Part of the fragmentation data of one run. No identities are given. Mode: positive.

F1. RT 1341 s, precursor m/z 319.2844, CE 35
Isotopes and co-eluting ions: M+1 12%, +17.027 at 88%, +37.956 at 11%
ms2 <- data.frame(mz = c(59.0494, 60.0324, 94.9299, 112.8962, 118.9162, 195.1429, 200.2173, 202.1943, 205.1149),
  intensity = c(16, 11, 14, 100, 9, 11, 9, 10, 10))

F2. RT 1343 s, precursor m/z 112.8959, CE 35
ms2 <- data.frame(mz = c(61.9066, 74.9576, 86.0478, 112.8959),
  intensity = c(33, 27, 26, 100))

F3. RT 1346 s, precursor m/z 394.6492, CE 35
ms2 <- data.frame(mz = c(71.0128, 100.9361, 112.8963, 114.8933, 120.8713, 131.1587, 175.8995, 192.8101, 270.9139, 377.2645, 378.2662),
  intensity = c(8, 9, 100, 34, 12, 9, 9, 9, 9, 54, 16))

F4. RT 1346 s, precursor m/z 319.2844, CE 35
ms2 <- data.frame(mz = c(51.9326, 59.0494, 70.9510, 112.8963, 202.0036),
  intensity = c(10, 24, 13, 100, 11))

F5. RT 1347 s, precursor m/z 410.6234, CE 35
ms2 <- data.frame(mz = c(112.8963, 114.8936, 136.8582, 150.8044, 260.7614, 387.0889),
  intensity = c(100, 29, 6, 6, 9, 6))

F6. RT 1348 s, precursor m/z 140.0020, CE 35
ms2 <- data.frame(mz = c(53.4787, 56.7523, 58.1459, 60.0015, 69.0338, 69.3426, 71.3054, 88.7446, 90.1635, 117.5201, 121.2368, 135.7451),
  intensity = c(100, 91, 75, 82, 100, 74, 65, 77, 87, 76, 77, 76))

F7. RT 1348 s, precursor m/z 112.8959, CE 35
ms2 <- data.frame(mz = c(57.0608, 68.9945, 98.0816, 112.8961),
  intensity = c(28, 34, 29, 100))

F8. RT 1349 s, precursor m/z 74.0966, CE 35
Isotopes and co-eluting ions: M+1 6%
ms2 <- data.frame(mz = c(74.0605, 74.0969),
  intensity = c(7, 100))

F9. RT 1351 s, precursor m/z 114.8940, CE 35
ms2 <- data.frame(mz = c(69.0703, 79.0547, 96.0810, 112.9600, 114.8934),
  intensity = c(100, 93, 62, 19, 18))

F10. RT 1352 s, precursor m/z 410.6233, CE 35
ms2 <- data.frame(mz = c(62.9776, 112.8963, 114.8934, 178.1343, 219.0824, 262.7592),
  intensity = c(7, 100, 28, 8, 8, 14))

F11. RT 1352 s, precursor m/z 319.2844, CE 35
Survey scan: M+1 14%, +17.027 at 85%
ms2 <- data.frame(mz = c(52.9199, 58.0591, 112.8962, 311.1862),
  intensity = c(11, 13, 100, 11))

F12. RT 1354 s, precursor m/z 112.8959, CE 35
ms2 <- data.frame(mz = c(98.8788, 112.8960),
  intensity = c(23, 100))

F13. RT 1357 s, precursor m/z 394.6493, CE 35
ms2 <- data.frame(mz = c(71.9581, 112.8962, 114.8935, 141.8700, 219.8839, 259.7264, 294.8006, 320.0070, 363.6849, 377.2642, 378.2648),
  intensity = c(7, 100, 27, 8, 9, 8, 9, 9, 9, 49, 12))

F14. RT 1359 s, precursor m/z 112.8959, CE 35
ms2 <- data.frame(mz = c(63.0704, 66.9939, 76.0712, 106.9307, 108.1209, 112.8961),
  intensity = c(28, 25, 24, 36, 28, 100))

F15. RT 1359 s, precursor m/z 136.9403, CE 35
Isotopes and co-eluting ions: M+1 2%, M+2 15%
ms2 <- data.frame(mz = c(51.0643, 53.9800, 81.0702, 100.9172, 108.1032),
  intensity = c(51, 55, 100, 62, 60))

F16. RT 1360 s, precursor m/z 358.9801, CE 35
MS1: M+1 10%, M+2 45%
ms2 <- data.frame(mz = c(59.0225, 59.0856, 59.9906, 72.9812, 88.0221, 103.8879, 116.0534, 126.1180, 200.1139, 226.7551, 229.9734, 233.9732, 241.9222, 309.2073, 358.9815),
  intensity = c(8, 7, 17, 7, 59, 7, 100, 6, 8, 7, 13, 7, 8, 7, 59))

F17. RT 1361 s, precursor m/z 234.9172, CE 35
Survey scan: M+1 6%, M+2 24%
ms2 <- data.frame(mz = c(59.0494, 61.0930, 62.0465, 101.0600, 104.9933, 114.1330, 120.0997, 134.9796, 136.9405, 200.9078, 230.8909),
  intensity = c(28, 33, 28, 100, 34, 28, 31, 29, 98, 27, 29))

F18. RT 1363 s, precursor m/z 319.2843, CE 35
ms2 <- data.frame(mz = c(50.0368, 112.8962, 188.9251, 199.1191, 268.0211),
  intensity = c(12, 100, 13, 15, 15))

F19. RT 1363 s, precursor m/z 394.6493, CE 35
ms2 <- data.frame(mz = c(112.8963, 114.8935, 121.8586, 135.0175, 237.9910, 241.1922, 377.2639),
  intensity = c(100, 33, 7, 8, 9, 8, 25))

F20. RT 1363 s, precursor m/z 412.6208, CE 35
ms2 <- data.frame(mz = c(112.8961, 114.8935, 118.8404, 130.9149, 195.9192, 243.0525, 262.7597, 354.1330),
  intensity = c(100, 75, 9, 9, 10, 11, 11, 9))

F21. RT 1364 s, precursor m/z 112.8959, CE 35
ms2 <- data.frame(mz = c(56.9926, 73.8832, 112.8961),
  intensity = c(24, 25, 100))

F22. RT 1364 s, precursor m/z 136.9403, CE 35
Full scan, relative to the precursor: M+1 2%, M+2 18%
ms2 <- data.frame(mz = c(52.5473, 58.0219, 58.9910, 59.3005, 69.1909, 85.7318, 96.7451, 113.2299, 129.6571),
  intensity = c(76, 83, 80, 84, 100, 77, 69, 86, 71))

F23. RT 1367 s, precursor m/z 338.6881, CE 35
ms2 <- data.frame(mz = c(70.0506, 85.0569, 93.0700, 112.8963, 114.8935, 232.1721),
  intensity = c(8, 8, 9, 100, 90, 8))

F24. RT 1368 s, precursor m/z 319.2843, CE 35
ms2 <- data.frame(mz = c(94.9299, 112.8963, 188.9071, 208.0939, 241.8351, 298.3206),
  intensity = c(13, 100, 14, 12, 15, 14))

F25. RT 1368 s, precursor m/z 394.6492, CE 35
ms2 <- data.frame(mz = c(57.9205, 92.1267, 112.8962, 114.8935, 241.7754, 254.9164, 270.7088, 339.9519, 377.2639),
  intensity = c(8, 7, 100, 27, 7, 8, 8, 8, 23))

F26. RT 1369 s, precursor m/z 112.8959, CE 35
ms2 <- data.frame(mz = c(52.3369, 86.5576, 109.5547, 112.8963),
  intensity = c(20, 22, 20, 100))

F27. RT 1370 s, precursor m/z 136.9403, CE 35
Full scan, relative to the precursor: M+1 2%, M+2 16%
ms2 <- data.frame(mz = c(53.9353, 60.0492, 65.0695, 81.0703, 98.8672, 102.0426, 113.0922),
  intensity = c(78, 78, 75, 100, 82, 78, 92))

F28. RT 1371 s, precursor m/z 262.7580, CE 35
ms2 <- data.frame(mz = c(59.0494, 112.8962, 114.8935, 201.2259),
  intensity = c(9, 100, 53, 5))

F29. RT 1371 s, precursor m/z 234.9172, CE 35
ms2 <- data.frame(mz = c(59.0494, 66.0041, 101.0601, 136.9408),
  intensity = c(47, 32, 95, 100))

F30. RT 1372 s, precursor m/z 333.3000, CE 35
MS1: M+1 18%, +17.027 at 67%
ms2 <- data.frame(mz = c(96.0700, 121.9231, 125.0260, 136.9408, 188.8895),
  intensity = c(82, 91, 97, 100, 91))

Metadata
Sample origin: Vibrio cholerae
Mass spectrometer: Thermo Fusion Orbitrap
Study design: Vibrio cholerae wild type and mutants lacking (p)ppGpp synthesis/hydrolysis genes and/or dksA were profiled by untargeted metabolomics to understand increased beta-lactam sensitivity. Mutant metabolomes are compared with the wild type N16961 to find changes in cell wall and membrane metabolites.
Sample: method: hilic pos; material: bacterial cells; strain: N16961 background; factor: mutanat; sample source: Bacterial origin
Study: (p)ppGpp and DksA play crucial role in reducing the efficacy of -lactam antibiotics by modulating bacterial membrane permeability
